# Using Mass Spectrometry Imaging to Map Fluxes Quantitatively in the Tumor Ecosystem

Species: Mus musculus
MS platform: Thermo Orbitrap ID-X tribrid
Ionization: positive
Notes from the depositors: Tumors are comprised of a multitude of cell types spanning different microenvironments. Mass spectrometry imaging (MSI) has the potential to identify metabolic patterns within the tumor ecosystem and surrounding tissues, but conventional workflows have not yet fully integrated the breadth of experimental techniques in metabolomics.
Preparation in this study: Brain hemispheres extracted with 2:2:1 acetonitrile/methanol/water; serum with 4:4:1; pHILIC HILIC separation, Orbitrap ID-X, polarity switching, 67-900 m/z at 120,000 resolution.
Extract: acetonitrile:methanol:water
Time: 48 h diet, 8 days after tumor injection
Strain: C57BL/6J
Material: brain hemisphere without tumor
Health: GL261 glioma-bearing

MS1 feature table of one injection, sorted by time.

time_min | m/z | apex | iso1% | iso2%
13.02 | 126.055 | 4.4e3 | - | -
13.02 | 116.071 | 4.1e3 | - | -
13.02 | 137.060 | 4.0e3 | - | -
13.02 | 96.044 | 3.9e3 | - | -
13.02 | 144.066 | 3.7e3 | - | -
13.02 | 113.071 | 3.4e3 | - | -
13.02 | 200.957 | 2.9e3 | - | -
13.02 | 90.055 | 2.7e3 | - | -
13.02 | 146.081 | 2.6e3 | - | -
13.02 | 277.180 | 2.5e3 | - | -
13.02 | 161.050 | 2.5e3 | - | -
13.05 | 193.094 | 4.8e3 | - | -
13.05 | 179.061 | 3.5e3 | - | -
13.05 | 281.948 | 3.2e3 | - | -
13.05 | 239.149 | 3.2e3 | - | -
13.08 | 476.828 | 1.5e4 | - | -
13.08 | 644.792 | 7.4e3 | - | -
13.08 | 684.811 | 7.2e3 | - | -
13.08 | 706.793 | 6.9e3 | - | -
13.08 | 666.774 | 5.8e3 | - | -
13.08 | 224.906 | 5.2e3 | - | -
13.08 | 220.929 | 4.4e3 | - | -
13.08 | 257.948 | 4.1e3 | - | -
13.08 | 728.774 | 3.9e3 | - | -
13.12 | 622.811 | 8.4e3 | - | -
13.12 | 261.121 | 7.5e3 | - | -
13.12 | 299.959 | 6.6e3 | - | -
13.12 | 88.076 | 5.6e3 | - | -
13.12 | 277.089 | 4.1e3 | - | -
13.12 | 790.775 | 3.9e3 | - | -
13.12 | 582.792 | 2.7e3 | - | -
13.15 | 220.932 | 3.0e4 | - | -
13.15 | 104.037 | 4.9e3 | - | -
13.15 | 446.835 | 4.2e3 | - | -
13.15 | 236.073 | 3.4e3 | - | -
13.15 | 374.858 | 3.4e3 | - | -
13.15 | 600.828 | 3.2e3 | - | -
13.15 | 186.944 | 3.1e3 | - | -
13.18 | 213.073 | 5.2e4 | 7 | -
13.18 | 242.913 | 2.1e4 | - | -
13.18 | 144.927 | 1.6e4 | - | -
13.18 | 286.876 | 7.4e3 | - | -
13.18 | 264.893 | 4.6e3 | - | -
13.18 | 749.803 | 4.2e3 | - | -
13.18 | 299.110 | 3.7e3 | - | -
13.18 | 618.811 | 3.0e3 | - | -
13.21 | 128.947 | 1.4e4 | - | -
13.21 | 264.895 | 1.4e4 | - | -
13.21 | 519.838 | 1.3e4 | - | -
13.21 | 516.846 | 1.0e4 | - | -
13.21 | 782.776 | 9.2e3 | - | -
13.21 | 634.820 | 8.6e3 | - | -
13.21 | 169.949 | 8.3e3 | - | -
13.21 | 268.893 | 7.2e3 | - | -
13.21 | 274.899 | 6.7e3 | - | -
13.21 | 687.803 | 6.4e3 | - | -
13.21 | 83.060 | 6.4e3 | - | -
13.21 | 128.943 | 6.2e3 | - | -
13.21 | 550.838 | 5.8e3 | - | -
13.21 | 380.900 | 5.4e3 | - | -
13.21 | 304.891 | 5.2e3 | - | -
13.21 | 539.847 | 5.1e3 | - | -
13.21 | 180.964 | 4.9e3 | - | -
13.21 | 308.886 | 4.9e3 | - | -
13.21 | 844.775 | 4.8e3 | - | -
13.21 | 104.008 | 4.8e3 | - | -
13.21 | 143.068 | 4.7e3 | - | -
13.21 | 466.842 | 4.5e3 | - | -
13.21 | 128.965 | 4.4e3 | - | -
13.21 | 132.102 | 4.3e3 | - | -
13.21 | 432.864 | 4.0e3 | - | -
13.21 | 75.100 | 3.5e3 | - | -
13.21 | 667.793 | 3.3e3 | - | -
13.21 | 152.082 | 3.3e3 | - | -
13.21 | 282.909 | 3.3e3 | - | -
13.21 | 102.055 | 2.8e3 | - | -
13.24 | 592.829 | 5.1e4 | 7 | -
13.24 | 168.942 | 1.8e4 | - | -
13.24 | 358.893 | 1.7e4 | - | -
13.24 | 454.846 | 1.6e4 | - | -
13.24 | 548.865 | 1.6e4 | - | -
13.24 | 738.812 | 1.6e4 | - | -
13.24 | 129.955 | 1.0e4 | - | -
13.24 | 707.812 | 9.3e3 | - | -
13.24 | 314.903 | 8.6e3 | - | -
13.24 | 541.820 | 8.4e3 | - | -
13.24 | 665.821 | 8.2e3 | - | -
13.24 | 319.895 | 7.5e3 | - | -
13.24 | 729.793 | 7.4e3 | - | -
13.24 | 432.838 | 7.4e3 | - | -
13.24 | 884.795 | 7.2e3 | - | -
13.24 | 132.077 | 6.3e3 | - | -
13.24 | 696.820 | 5.2e3 | - | -
13.24 | 95.060 | 5.1e3 | - | -
13.24 | 466.855 | 5.1e3 | - | -
13.24 | 656.803 | 5.0e3 | - | -
13.24 | 162.929 | 4.9e3 | - | -
13.24 | 326.867 | 4.1e3 | - | -
13.24 | 694.848 | 4.1e3 | - | -
13.24 | 802.785 | 3.4e3 | - | -
